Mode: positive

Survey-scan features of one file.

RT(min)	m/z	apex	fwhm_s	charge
16.62	604.557	1.5e2	11	-
16.62	467.417	1.4e2	8	-
16.62	659.530	1.2e2	6	-
16.62	495.452	1.1e2	3	-
16.62	703.547	8.9e1	9	-
16.62	403.302	7.9e1	4	-
16.62	663.478	6.9e1	5	-
16.62	759.599	4.7e1	4	-
16.62	521.457	1.5e2	13	-
16.62	335.275	1.3e2	47	-
16.62	439.388	1.1e2	3	-
16.62	393.313	9.0e1	41	-
16.62	594.505	8.9e1	6	-
16.62	624.637	7.3e1	4	-
16.62	751.519	5.7e1	3	-
16.63	587.485	1.4e2	6	-
16.63	626.524	1.3e2	5	-
16.63	510.477	1.1e2	11	-
16.63	747.577	5.5e1	3	-
16.63	458.355	5.0e1	9	-
16.64	601.499	1.5e2	11	-
16.64	396.331	1.5e2	34	-
16.64	702.540	1.5e2	11	-
16.64	583.489	1.3e2	7	-
16.64	594.583	1.2e2	7	1
16.64	597.502	1.2e2	12	-
16.64	585.497	1.1e2	5	-
16.64	506.450	1.1e2	22	-
16.64	443.330	9.6e1	9	-
16.64	616.572	8.2e1	6	-
16.64	500.398	6.8e1	14	-
16.64	460.356	6.7e1	5	-
16.64	789.621	4.9e1	4	-
16.64	923.728	4.2e1	7	-
16.65	582.496	1.5e2	7	-
16.65	628.536	1.3e2	5	-
16.65	380.316	9.7e1	19	-
16.65	497.470	7.4e1	14	-
16.65	460.369	6.7e1	5	-
16.65	637.637	5.0e1	4	-
16.65	365.289	4.9e1	6	-
16.65	834.615	4.7e1	7	-
16.66	468.399	1.6e2	7	-
16.66	495.446	1.3e2	11	-
16.66	611.505	9.7e1	5	-
16.66	725.599	6.7e1	4	-
16.66	695.579	6.6e1	4	-
16.66	706.518	4.8e1	4	-
16.66	787.288	4.0e1	2	-
16.67	629.511	1.2e2	3	-
16.67	655.550	1.1e2	6	-
16.67	698.599	1.1e2	10	-
16.67	648.609	1.0e2	4	-
16.67	708.523	4.9e1	5	-
16.67	353.296	3.8e1	4	-
16.68	566.545	1.6e2	12	-
16.68	451.390	1.4e2	32	-
16.68	530.434	1.2e2	20	-
16.68	471.365	1.0e2	20	-
16.68	500.405	5.7e1	6	-
16.68	313.233	5.1e1	6	-
16.68	422.350	1.1e2	6	-
16.68	630.577	8.6e1	7	-
16.68	512.514	5.9e1	9	-
16.68	742.595	5.8e1	4	-
16.69	552.532	1.5e2	7	-
16.69	617.478	1.4e2	4	-
16.69	555.457	1.2e2	17	-
16.69	518.449	9.7e1	14	-
16.69	558.471	9.2e1	4	-
16.69	546.486	9.1e1	6	-
16.69	673.563	8.8e1	6	-
16.69	419.343	8.6e1	6	-
16.69	703.532	8.3e1	4	-
16.69	261.144	7.8e1	5	-
16.69	667.554	7.7e1	5	-
16.69	389.283	6.8e1	6	-
16.69	675.534	6.7e1	3	-
16.69	541.536	3.7e1	5	-
16.70	167.032	1.6e2	4	-
16.70	578.535	1.6e2	5	-
16.70	436.380	1.5e2	5	-
16.70	654.560	1.1e2	6	-
16.70	429.233	1.0e2	4	-
16.70	476.407	9.3e1	8	-
16.70	655.540	9.2e1	9	-
16.70	402.288	5.4e1	6	-
16.70	113.131	4.5e1	3	-
16.70	718.695	4.3e1	4	-
16.71	804.554	1.6e2	4	-
16.71	437.371	1.5e2	20	-
16.71	601.502	1.4e2	5	-
16.71	506.445	1.2e2	11	-
16.71	439.384	1.1e2	7	-
16.71	681.554	6.4e1	3	-
16.71	702.694	4.5e1	5	-
16.72	551.486	1.6e2	3	-
16.72	379.301	1.5e2	96	-
16.72	659.538	1.3e2	8	-
16.72	537.498	1.3e2	4	-
16.72	644.502	9.1e1	4	-
16.72	553.536	8.6e1	7	-
16.72	648.633	8.0e1	2	-
16.72	788.601	7.0e1	11	-
16.72	349.292	4.5e1	6	-
16.72	363.285	4.1e1	6	-
16.73	513.407	1.3e2	5	-
16.73	629.524	1.2e2	10	-
16.73	662.642	9.8e1	11	-
16.73	783.585	9.7e1	4	-
16.73	568.572	9.0e1	3	-
16.73	377.296	7.9e1	12	-
16.73	712.612	7.1e1	9	-
16.73	540.542	6.8e1	5	-
16.73	470.455	5.4e1	3	-
16.73	291.249	5.0e1	5	-
16.73	550.512	1.3e2	3	-
16.73	394.320	1.0e2	4	-
16.73	502.404	9.0e1	8	-
16.73	426.386	6.1e1	5	-
16.73	382.321	4.6e1	9	-
16.73	365.283	4.1e1	3	-
16.74	545.462	1.4e2	6	-
16.74	616.481	1.2e2	3	-
16.74	670.569	1.1e2	10	-
16.74	443.333	9.6e1	13	-
16.74	596.604	8.8e1	6	-
16.74	502.414	8.7e1	12	-
16.74	688.517	4.6e1	7	-
16.74	383.329	3.9e1	6	-
16.75	479.420	1.6e2	14	-
16.75	632.567	1.4e2	9	-
16.75	634.608	1.2e2	5	-
16.75	640.546	1.2e2	6	-
16.75	657.536	1.2e2	4	-
16.75	474.382	7.3e1	11	-
16.75	405.311	6.6e1	12	-
16.75	758.603	5.1e1	9	-
16.75	763.555	5.0e1	5	-
16.75	706.700	4.6e1	4	-
16.76	493.437	1.5e2	10	-
16.76	593.521	1.5e2	6	-
16.76	515.418	1.4e2	39	-
16.76	613.511	1.4e2	5	-
16.76	559.474	1.3e2	3	-
16.76	534.479	1.2e2	19	-
16.76	518.439	1.2e2	8	-
16.76	522.485	1.1e2	4	-
16.76	701.567	1.0e2	3	-
16.76	699.583	9.4e1	15	-
16.76	683.556	7.9e1	6	-
16.77	357.260	1.3e2	58	-
16.77	602.531	1.1e2	5	-
16.77	422.355	8.1e1	4	-
16.77	444.336	4.0e1	7	-
16.78	615.503	1.5e2	9	-
16.78	519.454	1.4e2	5	-
16.78	467.415	1.4e2	13	-
16.78	547.477	1.2e2	3	-
16.78	602.544	1.1e2	7	-
16.78	511.384	6.3e1	4	-
16.78	731.580	4.4e1	7	-
16.79	493.430	1.6e2	10	-
16.79	564.525	1.5e2	7	-
16.79	510.481	1.1e2	5	-
16.79	671.545	8.2e1	4	-
16.79	668.562	6.9e1	5	-
16.79	924.262	6.0e1	7	1
16.79	594.569	1.6e2	6	-
16.79	476.395	8.1e1	3	-
16.79	610.621	8.0e1	6	-
16.79	624.633	7.5e1	6	-
16.79	697.572	7.2e1	4	-
16.79	726.626	6.8e1	9	-
16.79	740.635	5.5e1	5	-
16.80	521.459	1.6e2	8	-
16.80	586.484	1.5e2	11	-
16.80	569.475	1.4e2	7	-
16.80	413.268	1.3e2	5	-
16.80	695.568	6.7e1	9	-
16.80	615.171	5.9e1	8	-
16.80	412.378	5.0e1	5	-
16.80	704.524	4.5e1	4	-
16.80	365.286	3.9e1	8	-
16.81	527.430	1.5e2	8	-
16.81	562.507	1.4e2	5	-
16.81	584.493	1.4e2	3	-
16.81	633.541	1.3e2	7	-
16.81	565.530	1.1e2	6	-
16.81	641.529	1.0e2	6	-
16.81	540.535	8.2e1	8	-
16.81	486.393	8.2e1	6	-
16.81	457.348	7.9e1	19	-
16.81	533.360	6.9e1	3	-
16.81	389.278	4.9e1	6	-
16.81	349.285	4.1e1	6	-
16.81	322.294	3.9e1	5	-
16.82	592.564	1.4e2	3	-
16.82	588.517	1.4e2	6	-
16.82	560.484	1.3e2	6	-
16.82	641.542	1.0e2	4	-
16.82	728.600	8.8e1	5	-
16.82	638.636	8.4e1	7	-
16.82	705.542	8.1e1	5	-
16.82	403.300	8.0e1	5	-
16.82	681.552	6.3e1	4	-
16.82	702.671	5.4e1	5	-
16.83	576.523	1.6e2	7	-
16.83	549.479	1.6e2	4	-
16.83	459.355	1.5e2	11	-
16.83	622.592	1.4e2	5	-
16.83	439.389	1.1e2	10	-
16.83	698.584	1.0e2	5	-
16.83	703.545	9.8e1	7	-
16.83	669.561	8.9e1	5	-
16.83	607.502	8.7e1	3	-
16.83	744.577	8.5e1	7	-
16.83	354.284	7.1e1	17	-
16.84	492.428	1.1e2	28	-
16.84	673.576	1.0e2	3	-
16.84	701.574	1.0e2	4	-
16.84	676.656	8.6e1	8	-
16.84	511.377	6.2e1	4	-
16.84	402.287	5.8e1	6	-
16.84	431.331	5.3e1	10	-
16.84	599.497	1.3e2	18	-
16.84	450.392	1.1e2	12	-
16.84	662.630	9.4e1	5	-
16.84	667.548	9.4e1	7	-
16.84	709.591	6.9e1	5	-
16.84	358.264	4.7e1	4	-
16.84	291.252	4.4e1	8	-
16.84	718.697	4.0e1	5	-
16.85	557.453	1.6e2	17	-
16.85	632.567	1.5e2	3	-
16.85	541.438	1.2e2	17	-
16.85	657.532	1.2e2	5	-
16.85	469.355	8.6e1	4	-
16.85	394.328	8.2e1	7	-
16.86	568.475	1.5e2	8	-
16.86	535.478	1.4e2	3	-
16.86	628.521	1.2e2	3	-
16.86	523.486	1.2e2	6	-
16.86	683.571	7.9e1	5	-
16.86	678.663	7.5e1	3	-
16.86	713.592	6.9e1	7	-
16.86	322.290	4.0e1	3	-
16.87	542.440	1.4e2	5	-
16.87	642.542	1.1e2	5	-
16.87	746.572	9.3e1	6	-
16.87	644.591	8.2e1	5	-
16.87	668.568	7.3e1	4	-
16.87	725.605	6.6e1	3	-
16.87	495.354	6.2e1	5	-
16.87	512.507	5.9e1	5	-
16.87	472.370	5.4e1	13	-
16.87	434.360	5.2e1	10	-
16.87	279.158	5.0e1	5	-
16.87	352.296	4.3e1	12	-
16.87	363.295	4.1e1	5	-
16.88	659.538	1.4e2	4	-
16.88	701.582	1.0e2	5	-
16.88	405.308	9.1e1	7	-
16.88	630.492	8.3e1	6	-
16.88	710.617	6.8e1	5	-
16.89	536.485	1.5e2	5	-
16.89	578.548	1.4e2	6	-
16.89	499.394	1.3e2	17	-
16.89	646.599	1.3e2	6	-
16.89	610.594	1.3e2	4	-
16.89	518.454	1.2e2	6	-
16.89	510.476	1.2e2	4	-
16.89	671.555	1.0e2	4	-
16.89	674.637	9.2e1	6	-
16.89	681.573	7.6e1	4	-
16.89	567.547	7.1e1	3	-
16.89	666.673	5.0e1	7	-
16.89	570.582	4.9e1	7	-
16.90	601.492	1.6e2	14	-
16.90	501.401	1.5e2	28	-
16.90	396.333	1.5e2	21	-
16.90	636.601	1.4e2	8	-
16.90	540.448	1.3e2	3	-
16.90	631.536	1.2e2	4	-
16.90	574.510	1.2e2	4	-
16.90	502.399	9.5e1	4	-
16.90	483.448	8.3e1	4	-
16.90	369.307	6.8e1	5	-
16.90	426.380	5.4e1	6	-
16.90	523.476	1.4e2	8	-
16.90	635.562	1.3e2	3	-
16.90	506.443	1.2e2	9	-
16.90	640.539	1.2e2	4	-
16.90	466.407	1.1e2	4	-
16.90	335.276	1.1e2	8	-
16.90	673.564	1.0e2	5	-
16.90	651.546	9.2e1	4	-
16.91	536.495	1.5e2	3	-
16.91	455.389	1.3e2	5	-
16.91	548.497	1.2e2	6	-
16.91	654.559	8.9e1	3	-
16.91	377.302	6.7e1	4	-
16.91	383.326	5.4e1	6	-
16.91	761.592	4.6e1	5	-
16.92	564.530	1.6e2	8	-
16.92	587.482	1.6e2	5	-
16.92	575.485	1.5e2	5	-
16.92	425.369	1.1e2	8	-
16.92	490.410	9.7e1	10	-
16.92	742.623	7.2e1	4	-
16.92	724.605	5.9e1	6	-
16.92	385.289	4.5e1	3	-
16.92	556.576	3.8e1	6	-
16.93	470.444	6.9e1	10	-
16.94	672.548	1.6e2	3	-
16.94	461.378	1.5e2	6	-
16.94	589.493	1.5e2	16	-
16.94	530.442	9.8e1	6	-
16.94	746.564	9.2e1	6	-
16.94	697.575	9.1e1	8	-
16.94	554.448	9.0e1	11	-
16.94	653.548	8.8e1	5	-
16.94	291.253	4.6e1	4	-
16.95	608.595	1.2e2	5	-
16.95	850.244	1.1e2	5	1
16.95	664.662	1.0e2	3	-
16.95	502.414	8.3e1	10	-
16.95	652.660	6.6e1	5	-
16.95	313.235	6.0e1	13	-
16.95	355.290	5.1e1	8	-
16.95	427.291	4.2e1	12	-
16.95	607.543	1.6e2	4	-
16.95	467.424	1.2e2	5	-
16.95	653.537	9.9e1	4	-
16.95	701.560	7.6e1	5	-
16.95	448.363	7.6e1	4	-
16.95	217.104	6.8e1	23	-
16.95	678.687	6.8e1	7	-
16.95	322.289	4.2e1	4	-
16.96	522.471	1.4e2	6	-
16.96	659.535	1.4e2	5	-
16.96	590.547	1.4e2	4	-
16.96	598.504	1.2e2	3	-
16.96	488.393	7.9e1	10	-
16.97	459.350	1.4e2	11	-
16.97	616.563	1.0e2	4	-
16.97	550.181	8.2e1	5	-
16.97	728.593	8.2e1	5	-
16.97	408.351	6.6e1	6	-
16.97	369.315	6.5e1	7	-
16.97	533.355	5.7e1	6	-
16.97	458.362	5.4e1	5	-
16.98	612.516	1.5e2	5	-
16.98	582.582	1.1e2	2	-
16.98	688.636	8.6e1	5	-
16.98	671.567	8.3e1	4	-
16.98	717.574	6.8e1	5	-
16.98	680.552	5.0e1	5	-
16.98	707.492	4.7e1	5	-
16.98	382.322	4.5e1	8	-
16.99	567.468	1.4e2	4	-
16.99	395.328	6.6e1	6	-
17.00	602.531	1.4e2	5	-
17.00	357.265	1.3e2	6	-
17.00	658.628	5.2e1	3	-
17.00	379.297	1.3e2	4	-
17.00	764.524	6.4e1	3	-
17.00	749.557	5.8e1	7	-
17.00	832.235	5.7e1	13	-
17.01	660.611	1.0e2	4	-
17.01	698.598	1.0e2	9	-
17.01	789.468	7.5e1	2	-
17.01	389.280	5.1e1	4	-
17.02	683.561	9.6e1	5	-
17.02	411.352	8.5e1	5	-
17.02	497.471	8.4e1	7	-
17.02	747.571	8.1e1	9	-
17.02	638.645	8.0e1	3	-
17.02	349.292	3.9e1	4	-
17.03	702.209	1.5e2	3	1
17.03	510.472	1.5e2	3	-
17.03	499.391	1.4e2	6	-
17.03	725.610	8.8e1	5	-
17.03	419.325	8.3e1	13	-
17.03	448.371	7.3e1	6	-
17.03	498.494	5.8e1	19	-
17.03	688.522	5.8e1	4	-
17.03	723.472	4.4e1	5	-
17.04	608.594	1.6e2	6	-
17.04	423.352	1.5e2	42	-
17.04	673.565	1.1e2	3	-
17.04	729.592	7.5e1	5	-
17.04	340.031	7.4e1	3	-
17.04	209.154	6.6e1	4	-
17.04	870.727	5.2e1	4	-
17.04	797.646	3.8e1	3	-
17.05	596.495	1.6e2	6	-
17.05	585.484	1.6e2	19	-
17.05	659.525	1.6e2	6	-
17.05	560.486	1.6e2	13	-
